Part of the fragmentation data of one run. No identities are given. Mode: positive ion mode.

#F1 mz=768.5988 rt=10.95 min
- 554.4059 | 36
- 480.3314 | 57
- 424.2675 | 100
- 405.3489 | 26
- 391.2876 | 33
- 368.2054 | 26
- 350.1982 | 59
- 323.1282 | 29
- 322.1299 | 59
- 304.1219 | 41
- 294.1282 | 41
- 278.1400 | 64
- 265.0694 | 29
- 232.1304 | 39

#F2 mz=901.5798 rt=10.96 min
- 901.5847 | 100
- 625.2985 | 20
- 624.2801 | 28
- 623.2815 | 79
- 622.2806 | 42
- 607.2646 | 13
- 591.2729 | 12
- 587.4352 | 8
- 567.2594 | 9
- 564.2651 | 11
- 563.2640 | 36
- 521.2161 | 8
- 409.2042 | 9
- 383.2899 | 8

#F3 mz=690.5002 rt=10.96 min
- 690.4958 | 100
- 581.3972 | 13
- 580.3848 | 11
- 578.3704 | 26
- 577.3719 | 38
- 576.5072 | 16
- 575.4965 | 19
- 483.3870 | 9
- 467.2602 | 9
- 465.2525 | 11
- 366.3098 | 10
- 327.2360 | 9
- 296.2000 | 9
- 241.0656 | 11

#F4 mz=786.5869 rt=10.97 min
- 786.5837 | 100
- 784.5588 | 15
- 678.4664 | 5
- 674.4624 | 5
- 482.4001 | 4
- 398.7215 | 5
- 351.2240 | 5
- 337.1419 | 7
- 336.1541 | 5
- 297.1280 | 4
- 261.0745 | 6
- 250.1361 | 4
- 245.1347 | 5
- 184.0724 | 15

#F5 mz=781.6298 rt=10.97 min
- 779.5311 | 20
- 766.3994 | 18
- 338.1447 | 18
- 337.1511 | 37
- 336.1457 | 100
- 318.1305 | 61
- 316.1170 | 21
- 292.1706 | 17
- 290.1417 | 97
- 285.0905 | 18
- 246.1496 | 82
- 245.1407 | 22
- 244.1334 | 77
- 195.0010 | 18

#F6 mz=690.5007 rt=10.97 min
- 690.4983 | 100
- 580.3877 | 8
- 579.3809 | 24
- 578.3704 | 20
- 577.3752 | 54
- 575.5020 | 15
- 518.4358 | 8
- 465.2475 | 20
- 405.3661 | 10
- 393.3607 | 12
- 243.0736 | 17
- 241.0682 | 75
- 222.0481 | 9
- 193.0756 | 9

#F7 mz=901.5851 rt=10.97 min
- 901.5863 | 100
- 786.4877 | 9
- 625.2782 | 18
- 624.2941 | 34
- 623.2916 | 81
- 622.2773 | 21
- 622.2344 | 12
- 607.2570 | 11
- 606.2352 | 10
- 593.2739 | 14
- 565.2631 | 9
- 564.2672 | 15
- 563.2581 | 23
- 381.2226 | 10

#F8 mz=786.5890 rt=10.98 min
- 786.5872 | 100
- 784.5788 | 12
- 674.4650 | 3
- 601.5501 | 3
- 407.3638 | 3
- 369.2260 | 4
- 356.1806 | 3
- 337.1469 | 4
- 323.2144 | 5
- 299.1119 | 5
- 290.1375 | 5
- 281.1007 | 9
- 272.0373 | 3
- 247.1517 | 4

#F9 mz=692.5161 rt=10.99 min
- 692.5192 | 100
- 690.5599 | 13
- 690.5001 | 28
- 689.4970 | 49
- 580.3916 | 13
- 579.3826 | 30
- 578.3790 | 6
- 577.3643 | 8
- 576.5089 | 5
- 575.5111 | 10
- 515.4750 | 4
- 467.2531 | 9
- 449.2744 | 4
- 448.2331 | 4

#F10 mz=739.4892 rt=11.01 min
- 739.4855 | 100
- 737.6010 | 6
- 735.5770 | 10
- 651.5373 | 9
- 551.4988 | 6
- 539.3974 | 8
- 521.3911 | 10
- 410.2725 | 10
- 409.2635 | 8
- 392.2623 | 10
- 391.2591 | 28
- 341.3111 | 7
- 280.1282 | 7
- 279.1405 | 9

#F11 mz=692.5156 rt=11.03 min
- 692.5138 | 100
- 690.4993 | 43
- 689.4993 | 58
- 636.4601 | 4
- 580.3928 | 12
- 579.3840 | 31
- 578.3754 | 7
- 577.3734 | 26
- 576.5261 | 5
- 467.2560 | 4
- 465.2413 | 8
- 439.3614 | 4
- 334.2332 | 5
- 223.0906 | 4

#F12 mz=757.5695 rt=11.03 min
- 757.5681 | 100
- 646.4485 | 3
- 645.4529 | 5
- 577.5475 | 5
- 476.3279 | 3
- 442.3785 | 6
- 441.3755 | 10
- 414.2071 | 3
- 403.2211 | 3
- 365.2202 | 4
- 314.1704 | 3
- 257.2264 | 5
- 203.1812 | 4
- 184.0748 | 31

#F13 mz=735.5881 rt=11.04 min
- 735.5907 | 33
- 651.5354 | 21
- 623.4584 | 13
- 523.4179 | 9
- 522.4072 | 12
- 521.3930 | 37
- 512.3457 | 8
- 427.2757 | 8
- 410.2655 | 9
- 409.2687 | 28
- 392.2560 | 14
- 391.2596 | 100
- 297.1464 | 15
- 279.1355 | 19

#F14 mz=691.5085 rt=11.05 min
- 691.5107 | 100
- 689.4930 | 84
- 580.3904 | 5
- 579.3884 | 15
- 578.3751 | 10
- 577.3680 | 30
- 575.5045 | 3
- 467.2585 | 3
- 465.2598 | 3
- 465.2397 | 3
- 350.2364 | 3
- 223.0647 | 2
- 197.0805 | 3
- 175.1393 | 2

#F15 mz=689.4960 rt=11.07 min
- 689.4929 | 100
- 686.5527 | 3
- 579.3776 | 7
- 578.3793 | 5
- 577.3718 | 31
- 465.2461 | 6
- 387.3497 | 3
- 242.0713 | 8
- 241.0699 | 34
- 239.0530 | 3
- 224.0637 | 5
- 223.0600 | 9
- 197.0799 | 12
- 195.0680 | 11

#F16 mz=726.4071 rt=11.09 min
- 726.4051 | 100
- 724.3938 | 66
- 478.2848 | 6
- 437.3979 | 5
- 420.3338 | 5
- 343.1330 | 5
- 333.2925 | 4
- 329.2523 | 5
- 310.1381 | 5
- 279.2284 | 5
- 245.1347 | 5
- 229.1958 | 5
- 217.1982 | 5
- 201.1241 | 6

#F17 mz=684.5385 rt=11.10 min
- 682.5690 | 11
- 681.5828 | 13
- 385.3286 | 28
- 384.3336 | 12
- 341.3042 | 19
- 281.2656 | 12
- 257.0665 | 16
- 240.0546 | 18
- 239.0538 | 100
- 221.0445 | 37
- 211.1382 | 15
- 211.0619 | 17
- 179.0393 | 14
- 169.0866 | 12

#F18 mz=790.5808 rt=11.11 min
- 790.5765 | 100
- 788.5956 | 16
- 787.5838 | 25
- 786.5792 | 8
- 731.5360 | 7
- 636.4878 | 7
- 620.4615 | 8
- 609.2667 | 7
- 544.2543 | 8
- 491.3540 | 10
- 379.2109 | 7
- 323.1111 | 8
- 263.0883 | 8
- 184.0767 | 15

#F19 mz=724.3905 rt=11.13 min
- 724.3953 | 100
- 722.6064 | 14
- 721.5447 | 15
- 720.5946 | 28
- 433.2955 | 11
- 417.3741 | 15
- 397.3784 | 10
- 377.2095 | 9
- 370.2238 | 10
- 364.2720 | 9
- 346.2397 | 9
- 206.1037 | 12
- 187.1103 | 10
- 177.0910 | 10

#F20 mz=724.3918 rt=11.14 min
- 724.3915 | 100
- 722.6276 | 30
- 721.6073 | 20
- 720.6110 | 15
- 705.4991 | 17
- 596.3464 | 15
- 473.4429 | 17
- 423.3649 | 16
- 417.3716 | 14
- 301.2584 | 19
- 293.1356 | 16
- 283.1618 | 16
- 203.1464 | 15
- 183.0624 | 15

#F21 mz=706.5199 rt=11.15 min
- 706.5167 | 100
- 703.5071 | 10
- 645.5045 | 16
- 592.5616 | 7
- 506.3835 | 9
- 343.0284 | 8
- 324.1954 | 7
- 297.1949 | 7
- 293.2199 | 7
- 263.1473 | 8
- 249.1136 | 9
- 219.1427 | 9
- 190.1233 | 8
- 188.1079 | 9

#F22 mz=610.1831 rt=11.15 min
- 418.9938 | 27
- 400.9850 | 19
- 357.0695 | 19
- 356.0715 | 26
- 355.0710 | 100
- 310.3087 | 23
- 300.0633 | 18
- 299.0608 | 60
- 286.0072 | 19
- 285.0096 | 34
- 281.0503 | 21
- 268.9846 | 16
- 240.0966 | 17
- 239.0941 | 65

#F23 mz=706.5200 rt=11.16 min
- 706.5246 | 100
- 704.5440 | 31
- 703.5043 | 21
- 589.5198 | 11
- 462.2921 | 20
- 435.2903 | 10
- 434.2841 | 35
- 351.1714 | 11
- 323.1679 | 14
- 322.1645 | 36
- 304.1569 | 38
- 287.1420 | 14
- 286.1400 | 12
- 262.1628 | 10

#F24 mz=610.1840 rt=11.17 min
- 418.9958 | 20
- 415.0373 | 9
- 400.9858 | 19
- 357.0672 | 15
- 356.0698 | 31
- 355.0691 | 100
- 303.0227 | 12
- 300.0657 | 12
- 299.0615 | 43
- 285.0107 | 45
- 281.0506 | 12
- 266.9989 | 19
- 239.0943 | 39
- 221.0849 | 12

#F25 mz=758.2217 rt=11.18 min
- 429.0902 | 22
- 416.0348 | 11
- 415.0356 | 36
- 360.0292 | 20
- 359.0286 | 50
- 356.0685 | 14
- 355.0664 | 38
- 344.9761 | 10
- 341.0173 | 19
- 300.0612 | 24
- 299.0613 | 100
- 281.0540 | 17
- 239.0954 | 28
- 225.0422 | 21

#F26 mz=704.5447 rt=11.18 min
- 704.5367 | 52
- 463.2904 | 19
- 462.2924 | 20
- 435.2895 | 35
- 434.2860 | 57
- 416.2782 | 24
- 350.1610 | 100
- 332.1452 | 19
- 322.1638 | 75
- 304.1505 | 76
- 286.1433 | 48
- 276.1656 | 18
- 245.1161 | 25
- 190.1221 | 30

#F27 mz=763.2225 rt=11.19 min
- 431.0842 | 41
- 418.0341 | 51
- 416.0391 | 35
- 362.0234 | 35
- 361.0242 | 100
- 360.0271 | 50
- 359.0274 | 80
- 356.0777 | 42
- 355.0700 | 33
- 341.0143 | 37
- 301.0634 | 55
- 300.0621 | 61
- 299.0640 | 100
- 281.0533 | 51

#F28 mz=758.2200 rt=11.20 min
- 429.0903 | 16
- 416.0385 | 16
- 415.0359 | 33
- 361.0251 | 15
- 360.0284 | 26
- 359.0292 | 53
- 355.0683 | 36
- 341.0162 | 12
- 300.0620 | 15
- 299.0609 | 100
- 281.0524 | 21
- 239.0956 | 26
- 225.0416 | 25
- 184.0721 | 15

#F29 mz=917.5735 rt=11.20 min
- 917.5823 | 100
- 915.6929 | 34
- 897.5112 | 36
- 759.3712 | 34
- 639.2867 | 44
- 622.2388 | 50
- 621.2767 | 57
- 621.2330 | 51
- 607.2451 | 41
- 580.2695 | 45
- 579.2513 | 63
- 490.2090 | 31
- 402.9886 | 34
- 285.0056 | 33

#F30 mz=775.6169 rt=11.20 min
- 775.6150 | 100
- 773.5745 | 27
- 771.5994 | 30
- 759.4606 | 16
- 410.3787 | 16
- 367.2408 | 18
- 365.2318 | 19
- 359.0280 | 19
- 356.0614 | 25
- 355.0595 | 21
- 299.0591 | 21
- 281.0437 | 17
- 209.0929 | 16
- 184.0711 | 20

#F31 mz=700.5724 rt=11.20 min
- 679.6295 | 24
- 619.1284 | 23
- 462.2884 | 27
- 434.2953 | 24
- 409.3871 | 36
- 350.1569 | 31
- 322.1646 | 100
- 304.1534 | 60
- 276.1599 | 24
- 263.1284 | 26
- 245.1149 | 56
- 190.1202 | 24
- 181.0491 | 24
- 177.1634 | 27

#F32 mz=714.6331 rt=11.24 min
- 712.5497 | 35
- 712.3906 | 100
- 711.5222 | 29
- 711.3782 | 59
- 617.5103 | 25
- 457.3657 | 22
- 433.3029 | 23
- 406.3557 | 27
- 233.1876 | 51
- 209.0107 | 23
- 203.1769 | 80
- 193.1233 | 22
- 191.1791 | 25
- 177.1647 | 27

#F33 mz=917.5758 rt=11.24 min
- 917.5774 | 80
- 915.5245 | 46
- 914.5793 | 25
- 897.5320 | 25
- 641.2911 | 100
- 640.2899 | 29
- 639.2832 | 96
- 609.3155 | 19
- 607.2507 | 21
- 593.2687 | 24
- 580.2601 | 38
- 579.2556 | 36
- 226.1357 | 32
- 225.0387 | 21

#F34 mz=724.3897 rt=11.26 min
- 724.3893 | 100
- 720.4144 | 10
- 692.5630 | 7
- 669.5505 | 13
- 625.5176 | 9
- 614.4164 | 9
- 589.4623 | 7
- 447.3770 | 7
- 447.3396 | 8
- 363.2139 | 8
- 278.1807 | 8
- 253.1961 | 9
- 241.2100 | 8
- 233.0372 | 8

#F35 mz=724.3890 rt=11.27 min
- 724.3944 | 100
- 565.4218 | 13
- 563.4070 | 13
- 463.4573 | 11
- 437.3439 | 11
- 433.4058 | 12
- 431.2836 | 14
- 424.3604 | 14
- 389.3159 | 16
- 316.2719 | 12
- 311.2193 | 10
- 261.1747 | 13
- 221.1581 | 11
- 173.1367 | 15

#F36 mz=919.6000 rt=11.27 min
- 919.5898 | 49
- 917.5788 | 46
- 916.5480 | 21
- 888.5782 | 19
- 643.2958 | 15
- 642.3096 | 22
- 641.2932 | 100
- 640.2833 | 16
- 639.2846 | 41
- 607.2595 | 30
- 593.2729 | 17
- 580.2715 | 22
- 579.2670 | 51
- 565.2382 | 20

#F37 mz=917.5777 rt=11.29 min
- 913.7045 | 24
- 885.5562 | 10
- 870.5626 | 11
- 735.5281 | 11
- 642.2932 | 32
- 641.6018 | 10
- 641.2977 | 100
- 640.2878 | 32
- 639.2775 | 38
- 622.4854 | 12
- 581.2853 | 25
- 579.2480 | 13
- 552.2720 | 11
- 286.1485 | 11

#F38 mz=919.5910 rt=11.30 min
- 919.5846 | 64
- 917.5793 | 51
- 886.5421 | 13
- 824.6671 | 12
- 642.2999 | 28
- 641.2993 | 100
- 640.2794 | 42
- 639.2858 | 41
- 623.2955 | 13
- 607.2543 | 23
- 579.2583 | 12
- 514.3067 | 11
- 312.1310 | 13
- 189.0756 | 12

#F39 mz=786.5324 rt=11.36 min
- 664.4643 | 15
- 663.4598 | 36
- 610.4038 | 9
- 608.3961 | 59
- 607.3916 | 88
- 553.3376 | 9
- 552.3284 | 47
- 551.3287 | 100
- 495.2650 | 74
- 481.2656 | 9
- 356.0680 | 13
- 350.2686 | 10
- 229.0754 | 12
- 224.1581 | 10

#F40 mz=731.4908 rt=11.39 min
- 729.5583 | 15
- 729.4302 | 16
- 687.4389 | 100
- 686.4331 | 58
- 648.4323 | 15
- 647.4272 | 15
- 608.3874 | 26
- 607.3943 | 60
- 552.3350 | 34
- 551.3198 | 45
- 507.2481 | 15
- 495.2546 | 21
- 339.1719 | 16
- 253.2541 | 16

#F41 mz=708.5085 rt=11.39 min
- 705.5438 | 13
- 687.4460 | 11
- 664.4685 | 21
- 663.4535 | 28
- 647.4164 | 23
- 608.3970 | 27
- 607.3875 | 91
- 589.5314 | 18
- 552.3351 | 42
- 551.3266 | 100
- 496.2722 | 25
- 495.2576 | 39
- 405.3531 | 13
- 352.1559 | 11

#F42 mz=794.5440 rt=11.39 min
- 792.5720 | 9
- 665.4642 | 14
- 664.4501 | 39
- 663.4509 | 53
- 631.5380 | 9
- 609.3956 | 16
- 608.3942 | 27
- 607.3889 | 100
- 576.5217 | 9
- 552.3325 | 39
- 551.3312 | 78
- 496.2768 | 13
- 495.2658 | 31
- 338.1802 | 10

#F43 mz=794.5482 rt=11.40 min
- 791.5623 | 13
- 775.3633 | 10
- 664.4627 | 19
- 663.4542 | 45
- 608.3966 | 21
- 607.3885 | 100
- 552.3317 | 29
- 551.3266 | 44
- 523.4056 | 8
- 495.2624 | 61
- 356.0712 | 9
- 295.1056 | 9
- 280.2408 | 8
- 198.1029 | 8

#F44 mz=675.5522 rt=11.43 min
- 675.5440 | 94
- 673.5032 | 14
- 673.4735 | 10
- 663.4568 | 16
- 642.4578 | 18
- 615.5295 | 15
- 607.3953 | 57
- 571.5289 | 10
- 551.3276 | 43
- 495.2663 | 100
- 439.2234 | 16
- 390.3637 | 9
- 329.1694 | 16
- 183.1437 | 11

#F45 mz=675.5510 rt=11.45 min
- 675.5524 | 100
- 673.0673 | 13
- 671.5888 | 13
- 663.4451 | 12
- 641.4438 | 22
- 607.3920 | 19
- 551.3323 | 54
- 495.2648 | 77
- 419.3194 | 15
- 265.2561 | 12
- 265.1074 | 13
- 234.2301 | 16
- 233.0792 | 16
- 223.1381 | 14

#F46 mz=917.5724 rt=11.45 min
- 915.5515 | 31
- 914.6956 | 31
- 913.6867 | 32
- 885.5659 | 24
- 640.2941 | 36
- 639.2771 | 55
- 638.2846 | 67
- 637.2611 | 100
- 607.2560 | 23
- 578.2571 | 34
- 577.2516 | 37
- 520.2624 | 27
- 503.2347 | 23
- 458.2705 | 20

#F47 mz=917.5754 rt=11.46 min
- 917.5815 | 59
- 915.5399 | 46
- 913.6797 | 31
- 885.5560 | 56
- 806.6540 | 28
- 800.5546 | 41
- 639.2930 | 39
- 638.2690 | 56
- 637.2609 | 94
- 635.2548 | 24
- 579.2555 | 31
- 577.2369 | 100
- 203.1614 | 29
- 195.0466 | 24

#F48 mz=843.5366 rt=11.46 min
- 841.6274 | 13
- 841.5848 | 12
- 840.6466 | 21
- 785.5870 | 11
- 686.4469 | 15
- 685.4466 | 15
- 566.2468 | 70
- 565.2437 | 100
- 522.2528 | 13
- 521.2595 | 16
- 503.2380 | 90
- 491.2950 | 14
- 455.2056 | 13
- 371.2515 | 14

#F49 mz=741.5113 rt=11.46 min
- 741.5007 | 100
- 738.6057 | 10
- 737.6082 | 17
- 720.5548 | 10
- 686.6277 | 9
- 685.4409 | 21
- 683.5056 | 15
- 623.4664 | 10
- 551.5083 | 19
- 415.3592 | 9
- 406.3629 | 10
- 381.2946 | 10
- 333.2072 | 13
- 233.2249 | 12

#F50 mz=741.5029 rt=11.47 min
- 741.4986 | 100
- 739.5361 | 6
- 738.5950 | 7
- 737.6061 | 6
- 711.5821 | 6
- 709.3433 | 6
- 685.4512 | 6
- 419.3534 | 6
- 379.2447 | 7
- 373.2378 | 6
- 369.3414 | 6
- 329.1350 | 6
- 280.1732 | 6
- 275.1914 | 6

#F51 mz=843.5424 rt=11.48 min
- 841.4612 | 7
- 840.5042 | 7
- 775.6492 | 11
- 567.2509 | 17
- 566.2473 | 38
- 565.3704 | 7
- 565.2441 | 100
- 522.2466 | 8
- 521.2539 | 14
- 505.2404 | 11
- 504.2492 | 23
- 503.2377 | 14
- 492.1883 | 7
- 221.0831 | 7

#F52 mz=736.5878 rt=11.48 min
- 736.5854 | 100
- 734.6414 | 19
- 734.5874 | 13
- 733.7479 | 13
- 733.5887 | 15
- 703.6164 | 13
- 664.4464 | 14
- 575.4960 | 20
- 311.2705 | 14
- 301.1724 | 17
- 291.1903 | 15
- 260.2523 | 15
- 259.2416 | 21
- 202.1790 | 13

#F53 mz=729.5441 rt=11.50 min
- 729.5444 | 82
- 727.5577 | 19
- 727.4069 | 39
- 726.5854 | 24
- 726.3983 | 65
- 725.4071 | 18
- 687.4360 | 21
- 685.4422 | 18
- 434.3077 | 36
- 433.3064 | 100
- 217.1597 | 17
- 215.1644 | 18
- 202.1698 | 26
- 187.1468 | 17

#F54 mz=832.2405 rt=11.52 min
- 830.4637 | 16
- 829.4654 | 16
- 828.4516 | 15
- 418.9932 | 21
- 415.0352 | 35
- 359.0358 | 15
- 356.0667 | 18
- 355.0714 | 100
- 341.0124 | 14
- 301.0600 | 15
- 300.0618 | 30
- 299.0596 | 46
- 281.0474 | 16
- 221.0851 | 14

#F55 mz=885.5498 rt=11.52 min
- 885.5571 | 100
- 877.6490 | 12
- 714.5639 | 14
- 669.2062 | 13
- 608.2627 | 33
- 607.2510 | 46
- 576.3699 | 11
- 549.2629 | 11
- 498.3682 | 12
- 446.2015 | 12
- 423.2787 | 11
- 407.2250 | 15
- 337.1233 | 12
- 193.1150 | 12

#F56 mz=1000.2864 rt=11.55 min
- 431.0884 | 24
- 430.0896 | 15
- 429.0877 | 33
- 373.0976 | 21
- 372.1036 | 23
- 371.0988 | 55
- 360.0246 | 19
- 359.0246 | 13
- 357.0648 | 22
- 356.0677 | 30
- 355.0683 | 100
- 300.0662 | 18
- 281.0496 | 19
- 223.0622 | 12

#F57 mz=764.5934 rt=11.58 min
- 764.6019 | 12
- 762.5971 | 38
- 761.5652 | 8
- 760.5932 | 11
- 708.6506 | 11
- 707.6362 | 48
- 706.6318 | 100
- 705.4947 | 8
- 641.4973 | 10
- 633.4283 | 12
- 603.6237 | 7
- 603.4767 | 9
- 477.0356 | 8
- 364.2116 | 15

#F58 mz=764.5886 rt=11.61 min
- 764.5905 | 17
- 762.5818 | 66
- 748.5858 | 19
- 708.5323 | 17
- 707.6447 | 43
- 707.5167 | 17
- 706.6223 | 100
- 650.4632 | 38
- 614.5577 | 18
- 607.4641 | 18
- 606.4680 | 28
- 580.3466 | 19
- 494.3664 | 16
- 223.0567 | 17

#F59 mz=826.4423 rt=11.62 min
- 826.4342 | 100
- 824.7213 | 11
- 822.6699 | 9
- 594.3065 | 9
- 594.1664 | 11
- 566.3623 | 11
- 453.2691 | 15
- 430.3015 | 12
- 429.1025 | 10
- 367.2651 | 11
- 359.0669 | 10
- 319.0950 | 9
- 259.1999 | 14
- 209.1524 | 10

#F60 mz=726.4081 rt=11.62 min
- 726.4133 | 100
- 724.3956 | 49
- 723.6541 | 17
- 707.5712 | 21
- 696.3619 | 17
- 692.5399 | 16
- 685.4377 | 18
- 451.2548 | 12
- 446.3763 | 15
- 434.3040 | 12
- 433.3019 | 37
- 317.2167 | 17
- 279.2417 | 14
- 185.1314 | 12

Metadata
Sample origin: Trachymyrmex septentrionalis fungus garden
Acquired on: maXis
Material: fungus garden
Method: C18 reversed phase, ESI, maXis Q-TOF
Extract: dichloromethane/methanol
Dataset: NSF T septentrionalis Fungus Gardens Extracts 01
